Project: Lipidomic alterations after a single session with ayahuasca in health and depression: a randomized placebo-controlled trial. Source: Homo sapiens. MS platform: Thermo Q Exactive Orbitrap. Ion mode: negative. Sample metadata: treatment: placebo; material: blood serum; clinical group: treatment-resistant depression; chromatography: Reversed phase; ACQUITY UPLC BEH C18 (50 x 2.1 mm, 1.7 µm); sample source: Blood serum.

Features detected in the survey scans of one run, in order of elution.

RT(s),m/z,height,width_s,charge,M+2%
464,356.977,7.2e4,19,-,-
464,113.024,6.8e4,5,-,-
464,183.139,6.3e4,5,-,-
465,217.014,1.9e5,7,-,-
465,217.088,9.0e4,14,-,-
465,568.226,7.6e4,8,-,-
466,193.087,6.3e4,8,-,-
466,412.874,6.3e4,14,-,-
466,259.155,7.3e4,10,-,-
466,178.124,6.7e4,10,-,-
466,407.187,6.3e4,7,-,-
467,391.316,8.9e4,8,-,-
467,389.182,7.7e4,21,-,-
467,465.041,7.1e4,15,-,-
467,465.570,6.6e4,6,-,-
468,433.955,8.3e4,7,-,-
468,185.028,7.4e4,11,-,-
468,475.254,7.0e4,8,-,-
468,253.145,6.9e4,7,-,-
468,182.989,6.7e4,7,-,-
469,361.187,1.0e5,11,-,-
469,237.951,7.4e4,97,-,-
469,131.061,7.3e4,21,-,-
469,172.106,6.6e4,6,-,-
469,218.963,6.2e4,7,-,-
470,572.805,9.8e4,18,-,-
470,169.017,8.5e4,16,-,-
470,376.891,7.6e4,17,-,-
470,231.087,6.5e4,14,-,-
471,336.894,7.5e4,20,-,-
471,127.996,6.6e4,6,-,-
471,234.929,6.4e4,24,-,-
471,255.961,9.4e4,4,-,-
471,372.865,8.4e4,39,-,-
471,371.208,8.1e4,12,-,-
471,470.261,7.5e4,13,-,-
471,461.240,6.7e4,13,-,-
472,129.019,1.1e5,30,-,-
472,375.203,8.8e4,18,-,-
472,256.958,7.0e4,17,-,-
472,223.028,6.6e4,10,-,-
472,183.005,6.5e4,4,-,-
473,580.362,1.5e5,14,-,-
473,534.821,1.2e5,23,-,-
473,352.949,9.7e4,30,-,-
473,195.086,7.2e4,16,-,-
473,111.020,7.1e4,13,-,-
474,217.013,1.8e5,4,-,-
474,141.061,1.2e5,24,-,-
474,139.023,8.7e4,24,-,-
474,301.078,1.0e5,24,-,-
474,299.150,1.0e5,26,-,-
474,403.197,7.8e4,25,-,-
475,548.258,2.5e5,30,-,-
475,241.181,1.1e5,55,-,-
475,453.300,9.8e4,4,-,-
475,319.034,9.4e4,23,-,-
475,227.093,9.2e4,21,-,-
475,175.098,7.9e4,17,-,-
475,407.186,7.7e4,5,-,-
475,599.215,7.7e4,10,-,-
475,397.332,7.2e4,7,-,-
476,257.140,1.3e5,44,-,-
476,625.237,1.0e5,17,-,-
476,660.553,9.9e4,12,-,-
476,214.189,9.3e4,18,-,-
476,283.155,7.4e4,7,-,-
477,512.838,9.1e4,29,-,-
477,149.061,8.7e4,93,-,-
477,396.146,7.8e4,15,-,-
477,868.607,7.1e4,9,-,-
477,241.145,1.1e5,19,-,-
477,139.007,9.5e4,4,-,-
477,549.259,7.2e4,10,-,-
478,186.114,1.0e5,85,-,-
478,291.008,8.7e4,10,-,-
478,283.192,8.6e4,8,-,-
478,375.166,8.6e4,22,-,-
478,435.861,8.5e4,27,-,-
478,315.181,8.1e4,18,-,-
479,271.228,1.6e5,30,-,-
479,118.041,1.2e5,14,-,-
479,270.252,1.1e5,11,-,-
479,243.160,9.9e4,19,-,-
479,142.012,8.9e4,24,-,-
479,289.909,8.6e4,10,-,-
479,122.025,7.1e4,4,-,-
479,433.209,6.9e4,7,-,-
479,184.098,6.8e4,19,-,-
480,624.236,1.7e5,32,-,-
480,357.192,1.1e5,16,-,-
480,257.240,1.1e5,21,-,-
480,178.124,9.0e4,9,-,-
480,438.277,8.8e4,5,-,-
480,485.214,8.3e4,6,-,-
480,317.197,7.4e4,8,-,-
480,249.150,6.3e4,7,-,-
480,341.270,6.1e4,5,-,-
480,188.898,8.9e4,4,-,-
480,417.340,8.6e4,13,-,-
480,345.192,8.2e4,19,-,-
480,359.208,7.7e4,10,-,-
480,316.925,6.6e4,18,-,-
481,567.224,2.1e5,28,-,-
481,225.150,9.0e4,5,-,-
481,429.212,8.7e4,4,-,-
481,200.945,8.1e4,7,-,-
481,229.045,8.0e4,75,-,-
481,125.043,7.8e4,88,-,-
481,434.933,7.4e4,11,-,-
482,461.240,8.5e4,10,-,-
482,127.076,8.0e4,67,-,-
482,125.900,7.4e4,10,-,-
482,192.140,6.2e4,10,-,-
483,161.046,9.3e4,45,-,-
483,285.134,8.8e4,10,-,-
483,816.576,2.4e5,10,-,-
483,687.572,1.8e5,45,-,-
483,282.252,1.3e5,13,-,-
483,343.176,9.1e4,36,-,-
483,223.028,8.3e4,10,-,-
483,117.056,7.6e4,9,-,-
484,300.081,1.6e5,13,-,-
484,660.554,1.5e5,18,-,-
484,270.899,1.2e5,54,-,-
484,452.073,9.1e4,8,-,-
484,568.226,8.7e4,18,-,-
484,436.860,8.2e4,5,-,-
484,131.061,6.4e4,7,-,-
485,465.032,1.4e5,7,-,-
485,259.119,1.1e5,21,-,-
485,389.182,1.0e5,8,-,-
485,217.087,9.6e4,12,-,-
485,283.156,9.4e4,5,-,-
486,283.192,1.1e5,7,-,-
486,298.247,8.6e4,30,-,-
486,347.171,8.5e4,5,-,-
486,471.262,8.4e4,10,-,-
486,149.009,7.9e4,12,-,-
486,112.002,1.5e5,43,-,-
486,276.943,1.4e5,16,-,-
486,280.236,1.1e5,20,-,-
486,155.108,1.0e5,11,-,-
486,382.012,8.8e4,14,-,-
486,332.884,8.3e4,42,-,-
486,149.061,8.0e4,6,-,-
486,305.161,7.7e4,6,-,-
487,522.239,2.0e5,19,-,-
487,361.187,1.0e5,18,-,-
487,234.976,9.3e4,10,-,-
487,393.171,8.4e4,15,-,-
488,141.061,1.4e5,26,-,-
488,141.092,1.2e5,23,-,-
488,264.946,1.2e5,10,-,-
488,418.913,1.1e5,32,-,-
488,203.029,1.1e5,16,-,-
488,213.113,8.3e4,10,-,-
488,169.017,7.4e4,4,-,-
488,492.246,2.3e5,23,-,-
488,435.861,9.4e4,8,-,-
488,415.198,8.3e4,10,-,-
489,843.595,3.6e5,37,-,-
489,285.207,1.3e5,18,-,-
489,411.348,1.3e5,21,-,-
489,333.155,1.1e5,13,-,-
489,341.196,1.0e5,18,-,-
489,390.914,9.8e4,13,-,-
489,172.954,9.3e4,4,-,-
489,289.129,8.2e4,5,-,-
490,287.045,1.2e5,7,-,-
490,313.130,1.0e5,7,-,-
491,227.093,9.6e4,4,-,-
491,141.011,2.9e5,44,-,-
491,141.054,1.1e5,7,-,-
491,378.059,9.8e4,7,-,-
491,561.451,9.5e4,11,-,-
491,641.261,9.3e4,9,-,-
491,142.012,8.8e4,4,-,-
492,569.222,1.3e5,10,-,-
492,685.600,1.3e5,18,-,-
492,868.608,1.0e5,8,-,-
492,229.108,9.0e4,6,-,-
492,229.044,7.9e4,9,-,-
493,141.024,2.8e5,4,-,-
493,597.218,2.3e5,27,-,-
493,101.061,2.1e5,42,-,-
493,351.221,1.7e5,18,-,-
493,366.886,1.3e5,6,-,-
493,397.332,1.3e5,6,-,-
493,318.996,1.1e5,7,-,-
493,217.089,9.9e4,20,-,-
493,249.150,7.4e4,5,-,-
494,379.252,2.3e5,68,-,-
494,789.613,1.8e5,17,-,-
494,285.271,1.5e5,16,-,-
494,284.030,1.4e5,21,-,-
494,157.051,1.3e5,37,-,-
494,257.240,1.0e5,12,-,-
494,465.430,3.9e5,29,-,-
494,242.176,2.3e5,67,-,-
